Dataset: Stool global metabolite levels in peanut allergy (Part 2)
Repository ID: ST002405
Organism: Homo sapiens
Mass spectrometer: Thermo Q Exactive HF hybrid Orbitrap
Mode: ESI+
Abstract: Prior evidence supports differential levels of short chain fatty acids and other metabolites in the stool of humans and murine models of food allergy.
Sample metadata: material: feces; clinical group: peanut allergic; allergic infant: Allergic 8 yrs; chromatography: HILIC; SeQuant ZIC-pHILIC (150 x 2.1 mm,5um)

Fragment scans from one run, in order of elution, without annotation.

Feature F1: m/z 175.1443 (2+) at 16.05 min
# Peak m/z	INTENSITY
175.144	9032
158.118	223
130.123	1180
130.087	6830
107.007	256
96.840	221
96.230	249
88.097	311
88.033	230
85.065	243
84.082	9999
84.062	235
84.045	452
80.353	249
80.348	240
77.946	272
77.081	227
76.933	289
76.909	247
70.697	244
67.055	402
56.050	368

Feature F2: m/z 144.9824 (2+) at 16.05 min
# Peak m/z	INTENSITY
153.630	529
144.982	781
133.517	469
131.715	458
121.966	9999
121.780	536
107.874	474
92.744	490
90.515	448
88.477	542
86.097	709
84.499	545
84.437	481
80.789	784
77.939	471
77.317	486
77.312	674
77.259	536
77.245	465
71.005	578
70.957	473
62.930	5165

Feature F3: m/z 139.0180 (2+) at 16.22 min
# Peak m/z	INTENSITY
159.050	1273
121.776	1725
112.730	1214
101.705	1631
92.305	1311
88.060	1378
88.047	1660
86.356	1267
84.166	1420
84.105	1515
84.094	1120
84.088	1197
84.081	1251
80.413	1271
77.935	1404
77.012	1261
76.936	1542
73.696	1393
70.688	1108
63.415	1236
58.930	1551
56.966	9999

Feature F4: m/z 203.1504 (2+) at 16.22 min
# Peak m/z	INTENSITY
203.151	9999
172.108	2600
158.129	637
133.097	1676
129.139	784
116.071	2375
115.087	936
112.113	381
92.678	253
88.088	980
84.482	263
84.476	230
80.768	230
77.331	251
77.295	283
77.263	271
74.040	229
71.061	2093
70.987	289
70.959	245
70.691	276
70.066	4941

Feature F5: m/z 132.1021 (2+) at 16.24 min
# Peak m/z	INTENSITY
154.142	679
132.102	8720
121.792	417
114.091	2593
107.885	443
96.081	1714
86.097	9999
84.869	432
84.783	438
81.138	467
81.107	452
81.052	417
77.947	420
77.643	418
77.619	424
77.573	488
77.568	506
77.513	472
71.281	406
71.165	440
70.066	1625
69.071	547

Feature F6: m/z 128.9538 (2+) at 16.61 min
# Peak m/z	INTENSITY
132.099	225
128.954	9999
107.772	218
88.791	230
84.873	187
84.714	251
84.688	247
80.943	201
77.941	222
77.820	157
77.738	178
77.728	172
77.654	201
77.538	217
77.510	192
74.371	168
74.274	194
70.694	168
70.066	236
62.983	2047
61.975	231
54.124	214

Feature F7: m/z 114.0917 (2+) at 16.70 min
# Peak m/z	INTENSITY
114.092	9999
97.065	113
96.081	524
88.294	84
84.433	98
79.055	819
77.941	105
77.349	85
77.235	118
77.226	86
77.160	84
74.091	84
73.985	88
73.976	92
73.913	97
71.035	109
70.948	91
70.934	102
70.927	86
69.071	627
68.050	104
55.055	99

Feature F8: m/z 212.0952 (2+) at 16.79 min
# Peak m/z	INTENSITY
212.095	9999
168.069	58
123.011	319
90.092	370
88.076	126
72.082	373
59.050	106
58.066	546

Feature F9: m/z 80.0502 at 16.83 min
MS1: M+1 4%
# Peak m/z	INTENSITY
80.050	9999
53.040	143

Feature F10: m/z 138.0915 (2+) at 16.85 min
# Peak m/z	INTENSITY
154.119	827
154.105	734
121.065	9999
119.754	594
107.879	864
103.055	1158
88.934	630
88.687	591
86.361	783
84.743	804
84.704	721
77.943	812
77.728	830
77.623	635
77.576	740
74.453	672
74.376	815
74.311	638
71.375	627
71.308	783
71.180	632
68.306	586

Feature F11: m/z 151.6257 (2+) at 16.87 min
# Peak m/z	INTENSITY
151.626	9999
128.623	860
114.128	467
102.188	113
96.222	114
92.690	86
84.503	90
84.081	421
80.826	92
80.789	84
77.315	96
77.306	107
77.175	91
74.060	164
74.017	104
73.929	88
73.921	96
70.833	87
60.082	130
59.074	2873
58.933	94
58.066	3398

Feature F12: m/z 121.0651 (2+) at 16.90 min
# Peak m/z	INTENSITY
132.101	174
121.065	9999
105.045	787
103.055	3210
95.050	1550
93.070	2751
91.055	2342
86.356	231
81.034	157
77.643	164
77.563	174
77.559	175
77.527	177
77.523	168
77.039	524
74.286	171
74.263	162
74.245	190
71.232	158
68.354	177
68.324	159
53.039	519

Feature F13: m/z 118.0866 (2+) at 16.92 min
# Peak m/z	INTENSITY
118.087	9999
100.076	1146
83.050	117
82.066	3652
72.082	969
67.042	121
60.045	1126
55.055	188

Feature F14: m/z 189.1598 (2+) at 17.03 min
# Peak m/z	INTENSITY
189.160	9999
153.999	190
130.086	6484
84.643	201
84.576	239
84.081	9071
80.861	231
77.406	190
77.400	209
74.144	193
74.039	205
67.055	702
60.082	3215
56.050	231

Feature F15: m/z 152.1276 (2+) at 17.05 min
# Peak m/z	INTENSITY
153.646	148
152.127	9999
135.101	130
134.059	220
131.730	157
129.125	859
117.091	162
114.128	163
107.862	134
84.471	138
84.438	135
84.081	160
77.468	134
73.065	486
69.034	153
60.082	161
60.077	443
59.074	1972
59.069	517
59.050	1135
58.066	2156
54.120	151

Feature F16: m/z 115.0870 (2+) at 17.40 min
# Peak m/z	INTENSITY
115.087	2483
97.077	641
70.066	9999

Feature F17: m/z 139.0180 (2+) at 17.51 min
# Peak m/z	INTENSITY
154.450	1022
154.417	1127
107.874	1022
96.221	947
86.358	1183
81.321	965
81.251	925
77.903	961
77.897	1101
77.891	1108
77.879	1455
77.874	1272
77.867	1138
77.858	1099
77.838	945
77.824	1416
74.580	1065
74.486	980
71.530	910
68.629	948
58.932	1022
56.966	9999

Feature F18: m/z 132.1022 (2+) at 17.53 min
# Peak m/z	INTENSITY
132.102	9999
114.092	1046
97.065	249
96.081	2907
88.740	73
86.097	1059
84.753	73
84.748	80
84.081	695
81.024	76
79.055	112
77.545	73
77.540	167
77.535	77
74.281	68
74.277	91
71.218	69
71.214	79
70.066	1485
69.071	263
68.338	65
56.050	232

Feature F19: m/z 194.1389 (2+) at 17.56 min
# Peak m/z	INTENSITY
194.139	9999
182.479	123
121.778	121
120.102	400
107.869	127
84.081	476
81.215	124
77.938	137
77.909	137
77.884	164
77.868	129
77.836	160
77.829	181
77.824	158
74.456	142
72.081	140
71.580	130
71.534	148
71.363	136
58.931	161
58.066	1156
57.034	133

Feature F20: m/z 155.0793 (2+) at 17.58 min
# Peak m/z	INTENSITY
155.080	9999
146.106	1570
138.053	7861
114.092	5737
113.997	1606
96.224	2001
85.150	1584
85.029	1776
81.264	1631
77.939	2265
77.872	1620
77.811	1538
77.805	1529
77.799	1961
77.744	1673
74.522	1553
71.509	1771
71.453	1852
71.448	1625
71.425	1726
71.404	1775
68.519	1776

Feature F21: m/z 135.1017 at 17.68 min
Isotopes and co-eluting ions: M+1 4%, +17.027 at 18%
# Peak m/z	INTENSITY
102.856	4072
97.929	4868
85.023	5654
85.005	5004
84.970	4648
84.869	4921
77.926	4897
77.896	4799
77.876	4672
73.066	9999
70.066	8559

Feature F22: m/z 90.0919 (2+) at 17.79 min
# Peak m/z	INTENSITY
96.222	936
90.092	9999
84.557	1044
80.850	889
77.939	1050
77.377	887
77.372	1307
77.354	911
77.321	810
74.119	1088
74.114	1000
74.104	842
72.082	9315
71.074	893
71.062	1237
71.057	904
71.048	889
70.999	810
70.694	817
68.190	964
58.934	834
55.055	9091

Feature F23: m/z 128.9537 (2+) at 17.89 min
# Peak m/z	INTENSITY
133.987	187
132.245	209
128.954	9999
99.351	198
89.003	175
86.359	210
84.889	195
81.350	166
81.215	174
81.160	260
81.036	170
77.940	193
77.769	193
77.724	190
77.718	189
77.672	238
77.599	188
74.448	276
74.400	209
71.327	178
71.306	232
62.983	1876

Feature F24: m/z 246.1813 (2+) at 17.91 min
# Peak m/z	INTENSITY
246.181	9999
234.360	249
229.155	4824
175.108	2269
158.081	4277
148.215	207
140.071	405
135.459	213
112.039	252
101.024	508
96.222	272
84.045	811
77.828	267
77.556	267
77.550	224
74.587	237
74.327	217
72.082	7538
66.199	205
64.413	261
58.066	239
56.434	206

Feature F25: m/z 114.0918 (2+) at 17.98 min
# Peak m/z	INTENSITY
120.155	118
114.092	9999
107.871	120
96.081	867
86.358	130
84.968	118
79.055	664
77.939	113
77.737	136
77.684	116
77.643	124
77.597	118
77.578	139
74.463	119
74.445	111
74.440	111
74.413	152
74.345	108
71.391	110
71.345	127
69.071	518
68.050	345

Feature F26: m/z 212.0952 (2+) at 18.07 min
# Peak m/z	INTENSITY
212.095	9999
123.011	284
90.092	283
88.076	155
72.082	432
59.050	57
58.066	504

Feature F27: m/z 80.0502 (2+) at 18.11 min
# Peak m/z	INTENSITY
80.050	9999
53.039	169

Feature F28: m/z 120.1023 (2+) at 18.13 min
# Peak m/z	INTENSITY
120.102	5776
107.873	721
102.092	1132
101.819	719
92.224	754
88.137	688
85.065	9999
84.181	685
84.081	1046
84.041	704
80.510	643
80.497	725
80.348	881
77.938	980
77.045	691
76.993	685
76.898	663
76.894	867
74.061	794
73.773	887
73.633	778
70.755	675

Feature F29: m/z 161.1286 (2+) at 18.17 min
# Peak m/z	INTENSITY
161.129	4021
159.060	242
144.102	2636
130.086	9999
107.869	269
96.482	236
86.359	254
84.110	265
84.081	6713
83.984	253
80.449	267
80.381	292
77.938	300
77.887	244
77.052	254
76.967	318
76.952	289
76.881	308
76.872	234
73.647	296
72.081	4177
70.066	7519

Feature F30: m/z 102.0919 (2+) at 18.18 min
# Peak m/z	INTENSITY
107.875	315
102.092	7826
97.291	220
84.081	9999
82.066	307
77.330	270
77.317	201
77.313	227
77.302	225
77.290	244
77.198	248
74.075	260
74.062	207
74.048	256
73.952	236
71.016	223
70.905	205
67.055	205
58.934	236
56.051	246

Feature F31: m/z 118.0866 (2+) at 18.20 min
# Peak m/z	INTENSITY
132.137	213
118.087	9999
108.024	171
107.873	288
100.076	1329
96.218	218
91.802	186
84.901	190
82.066	3225
81.121	177
77.592	185
77.565	196
77.520	250
74.405	196
74.237	183
72.082	4663
71.227	193
71.222	193
68.361	196
60.045	960
58.932	171
55.055	792

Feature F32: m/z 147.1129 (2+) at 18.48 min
# Peak m/z	INTENSITY
159.066	392
153.666	535
130.087	5727
119.520	391
107.877	485
92.682	446
92.595	490
84.514	425
84.478	461
84.376	445
82.577	381
80.642	406
77.414	398
77.377	443
77.255	444
74.102	409
74.065	479
70.986	483
70.982	417
70.695	498
70.066	9999
68.118	395

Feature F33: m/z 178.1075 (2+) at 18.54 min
# Peak m/z	INTENSITY
178.108	9999
161.081	562
160.097	1627
154.218	297
143.070	3730
132.215	356
125.060	2839
121.787	367
107.882	416
107.050	502
97.065	1101
95.050	514
84.660	402
83.050	552
81.034	1839
79.055	3442
77.943	582
77.883	331
74.340	348
74.312	300
70.698	378
68.367	314

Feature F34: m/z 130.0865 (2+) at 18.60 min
# Peak m/z	INTENSITY
130.086	4580
84.081	486
70.066	9999

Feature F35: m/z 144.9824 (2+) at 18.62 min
# Peak m/z	INTENSITY
159.061	315
144.983	466
121.966	9999
121.777	415
113.305	374
107.876	453
102.477	363
88.592	319
86.358	434
84.610	353
80.923	324
80.881	364
80.798	305
77.940	331
77.534	312
77.516	314
77.403	318
77.397	388
74.072	376
74.013	399
70.695	303
62.930	4624

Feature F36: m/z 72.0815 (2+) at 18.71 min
# Peak m/z	INTENSITY
83.966	60
80.365	52
80.278	64
76.965	52
76.909	59
76.877	50
76.827	82
76.802	54
72.082	9999
55.055	88

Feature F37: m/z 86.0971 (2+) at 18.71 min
# Peak m/z	INTENSITY
97.130	68
88.278	71
86.097	9999
84.387	75
84.315	84
80.791	68
77.942	82
77.309	67
77.167	76
77.144	68
73.921	105
73.900	95
70.997	70
70.911	78
70.907	81
70.876	74
70.856	104
70.852	74
69.071	603
68.128	72
68.044	76
65.302	81

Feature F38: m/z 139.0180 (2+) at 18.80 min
# Peak m/z	INTENSITY
131.045	920
127.063	953
121.786	969
107.875	1066
107.841	1215
96.224	1592
93.314	1077
93.068	1042
86.364	1093
81.162	1103
77.940	1039
77.747	1053
77.735	1031
77.725	1020
77.613	1344
74.456	982
74.346	1379
71.380	1412
71.242	944
71.237	955
58.934	1066
56.966	9999

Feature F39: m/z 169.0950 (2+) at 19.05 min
# Peak m/z	INTENSITY
169.095	9999
152.070	5004
134.061	1279
128.954	417
107.882	487
107.061	402
102.865	361
96.227	480
93.294	390
86.363	444
85.039	392
84.891	480
81.265	365
77.942	493
77.765	367
77.719	511
77.669	379
74.519	428
74.491	512
71.421	413
71.336	536
54.127	358

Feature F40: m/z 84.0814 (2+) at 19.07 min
# Peak m/z	INTENSITY
97.662	99
96.226	96
88.800	86
84.081	9999
77.943	121
77.682	92
77.638	103
77.630	94
77.591	101
74.456	107
74.431	90
74.409	132
71.399	87
71.363	117
71.359	133
71.304	114
71.297	96
71.291	117
71.275	119
68.477	85
56.050	1608
55.055	117

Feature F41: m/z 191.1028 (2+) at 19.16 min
# Peak m/z	INTENSITY
191.102	759
147.113	2661
130.086	7323
129.102	517
84.081	9999
67.055	215
56.050	302

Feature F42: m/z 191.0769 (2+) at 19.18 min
# Peak m/z	INTENSITY
191.077	8617
147.113	3076
130.086	6508
129.102	446
84.081	9999
67.055	450
56.050	488

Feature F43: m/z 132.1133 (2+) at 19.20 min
# Peak m/z	INTENSITY
154.248	586
115.087	8672
107.870	661
98.061	5605
96.218	591
96.082	2163
86.357	621
86.097	9999
84.875	643
84.082	2382
77.682	574
77.652	714
74.382	703
74.218	636
74.170	559
72.082	4842
71.294	577
70.692	680
70.066	1838
65.708	591
55.055	1137
54.283	588

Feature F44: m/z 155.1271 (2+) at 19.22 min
# Peak m/z	INTENSITY
155.127	1107
137.104	5209
90.095	9999
60.058	523

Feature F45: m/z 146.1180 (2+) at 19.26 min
# Peak m/z	INTENSITY
146.118	9999
129.091	1592
119.414	256
111.081	3752
107.884	352
102.082	249
97.140	251
93.070	3444
91.055	1606
86.368	284
84.342	339
80.676	275
80.637	234
77.948	283
77.263	241
77.067	237
74.954	247
72.081	417
67.055	1573
58.938	305
56.830	225
54.129	263

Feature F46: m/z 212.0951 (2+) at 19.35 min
# Peak m/z	INTENSITY
212.095	9999
168.069	91
123.011	298
90.092	320
88.076	146
72.082	403
59.050	82
58.066	528

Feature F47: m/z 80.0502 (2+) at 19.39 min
# Peak m/z	INTENSITY
80.050	9999
53.039	127

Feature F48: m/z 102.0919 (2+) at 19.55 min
# Peak m/z	INTENSITY
107.876	487
102.092	5952
85.065	9999
84.905	396
84.082	2995
77.829	447
77.740	389
77.686	472
77.682	496
77.652	402
74.534	357
74.385	391
71.346	451
71.320	395
71.316	357
68.437	426
67.055	3569
65.729	358
58.066	359
57.071	2333
57.035	509
56.050	443

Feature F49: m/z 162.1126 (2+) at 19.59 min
# Peak m/z	INTENSITY
162.113	9999
145.086	2763
144.102	1033
127.076	5434
126.092	334
109.065	1876
91.055	1022
88.986	314
85.065	2210
84.998	485
84.986	332
83.050	416
81.282	354
81.249	390
81.071	4875
79.055	6523
77.940	321
77.768	404
74.492	342
74.482	338
74.478	325
69.034	402

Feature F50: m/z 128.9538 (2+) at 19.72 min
# Peak m/z	INTENSITY
128.954	9999
97.771	411
96.215	383
88.890	310
84.948	323
84.895	457
84.081	2169
83.069	370
81.212	355
81.163	407
77.755	340
77.722	350
77.718	389
77.682	307
77.676	507
74.478	310
74.444	327
74.405	470
74.360	307
71.377	421
71.336	335
62.983	2234

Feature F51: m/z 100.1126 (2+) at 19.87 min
# Peak m/z	INTENSITY
107.874	413
100.112	2996
87.982	417
84.261	397
84.254	498
84.053	507
83.086	9999
80.418	444
80.360	433
80.332	519
77.028	542
77.003	502
76.959	654
76.904	623
73.623	419
70.689	493
70.673	439
67.878	497
60.254	408
56.051	785
55.055	6316
54.122	458

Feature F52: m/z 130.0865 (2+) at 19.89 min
# Peak m/z	INTENSITY
132.212	217
130.086	4953
84.081	9999
77.624	259
77.612	228
71.272	217
71.061	760
70.066	1271
56.051	226

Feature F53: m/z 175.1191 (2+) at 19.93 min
# Peak m/z	INTENSITY
175.119	9999
158.092	1710
157.108	228
130.098	1215
116.071	2917
112.087	224
107.870	197
93.109	201
81.110	192
81.104	259
81.079	203
77.626	264
77.621	205
77.615	203
77.601	199
74.352	209
74.347	210
72.082	204
71.285	205
70.066	7529
68.404	220
60.057	3078

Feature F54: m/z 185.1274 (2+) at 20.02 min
# Peak m/z	INTENSITY
185.127	9999
167.104	1371
138.105	918
122.085	2553
86.358	204
84.841	226
84.727	206
77.937	208
77.660	200
77.652	238
77.646	273
77.092	216
75.076	8944
74.391	219
74.379	221
74.357	204
74.262	202
71.320	207
64.051	3327

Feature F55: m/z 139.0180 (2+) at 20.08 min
# Peak m/z	INTENSITY
132.164	865
102.680	858
96.216	868
88.727	866
86.356	954
84.837	865
84.798	1186
81.075	920
81.056	967
77.693	811
77.630	876
77.621	1126
77.616	908
77.586	1438
77.581	803
77.569	1311
71.288	864
71.284	870
71.257	873
71.231	872
68.406	805
56.966	9999

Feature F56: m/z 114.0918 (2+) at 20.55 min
# Peak m/z	INTENSITY
133.660	93
114.092	9999
107.462	96
107.454	101
96.219	97
96.081	571
88.396	109
80.713	154
79.055	673
77.853	109
77.244	131
74.004	112
73.994	99
73.990	95
73.946	97
70.950	96
70.940	119
69.071	516
68.118	102
68.076	92
68.050	127
58.930	121

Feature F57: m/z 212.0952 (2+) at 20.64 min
# Peak m/z	INTENSITY
212.095	9999
168.069	107
123.011	311
90.092	272
88.076	122
72.082	412
58.066	454

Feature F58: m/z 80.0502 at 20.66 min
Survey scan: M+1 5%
# Peak m/z	INTENSITY
80.050	9999
53.039	144

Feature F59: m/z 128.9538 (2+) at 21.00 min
# Peak m/z	INTENSITY
128.954	9999
107.880	309
96.168	195
92.837	207
84.747	182
84.733	178
84.659	186
81.051	183
81.019	190
80.937	223
80.879	172
77.532	180
77.464	217
77.456	227
77.451	223
77.446	189
74.300	189
74.190	238
71.208	184
64.416	201
62.983	1795
54.129	183

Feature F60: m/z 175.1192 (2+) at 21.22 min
# Peak m/z	INTENSITY
175.119	9999
158.093	1328
157.110	313
130.098	1313
116.071	3347
88.603	282
84.657	329
84.557	326
84.551	292
80.934	318
80.903	310
80.899	282
77.456	282
77.451	400
77.423	394
77.364	362
74.188	381
74.106	279
71.103	375
71.050	410
70.066	7846
60.056	3786

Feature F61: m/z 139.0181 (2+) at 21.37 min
# Peak m/z	INTENSITY
131.781	962
121.792	1100
107.879	1210
88.212	964
86.367	1034
84.219	1310
84.205	945
80.628	912
80.599	997
80.535	1056
80.522	959
77.122	1016
77.059	1072
77.002	933
73.814	1409
73.810	929
73.767	1211
70.771	1562
70.760	983
70.698	956
67.975	919
56.966	9999

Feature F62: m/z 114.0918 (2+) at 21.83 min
# Peak m/z	INTENSITY
121.777	85
114.092	9999
107.872	98
97.475	77
97.066	117
96.081	499
88.461	79
84.675	89
84.563	84
84.445	75
79.055	612
77.470	89
77.465	89
77.399	77
77.358	92
74.196	85
71.143	81
69.071	562
68.210	79
68.050	101
64.412	75
54.262	77

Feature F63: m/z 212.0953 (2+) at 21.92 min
# Peak m/z	INTENSITY
212.095	9999
168.069	59
123.011	268
90.092	308
88.076	148
72.082	332
59.050	53
58.066	419
